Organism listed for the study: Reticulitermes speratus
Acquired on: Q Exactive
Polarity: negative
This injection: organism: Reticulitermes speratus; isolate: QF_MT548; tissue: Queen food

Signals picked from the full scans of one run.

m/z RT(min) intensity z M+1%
318.8928 2.91 1.5e4 - -
321.8907 2.91 1.4e4 - -
317.8488 2.91 1.1e4 - -
451.8459 2.91 1.1e4 - -
382.0021 2.91 1.0e4 - -
410.7917 2.91 1.0e4 - -
550.7812 2.91 9.2e3 - -
326.9105 2.95 2.4e4 - -
252.9043 2.95 1.1e4 - -
422.8391 2.95 8.7e3 - -
541.7495 2.99 1.8e4 - -
450.8466 2.99 1.7e4 - -
543.7472 2.99 1.1e4 - -
533.8103 2.99 1.0e4 - -
587.7464 2.99 9.2e3 - -
476.7616 2.99 8.3e3 - -
406.8494 3.02 4.2e4 - -
290.8552 3.02 2.6e4 - -
422.8235 3.02 2.1e4 - -
421.8407 3.02 1.7e4 - -
502.7646 3.02 1.4e4 - -
410.8443 3.02 1.3e4 - -
489.8285 3.02 1.2e4 - -
515.7918 3.02 1.1e4 - -
392.8379 3.02 1.1e4 - -
453.8416 3.02 9.6e3 - -
326.8813 3.02 9.4e3 - -
283.9144 3.02 9.4e3 - -
527.7732 3.06 9.2e3 - -
381.8794 3.06 9.0e3 - -
357.8509 3.09 1.3e4 - -
420.7916 3.09 9.2e3 - -
241.8834 3.12 2.6e4 - -
367.2144 3.12 2.1e4 - -
534.7865 3.12 1.1e4 - -
278.8762 3.12 8.2e3 - -
278.8871 3.15 9.3e3 - -
330.8875 3.15 8.5e3 - -
323.9019 3.18 8.9e4 - -
566.7760 3.18 2.1e4 - -
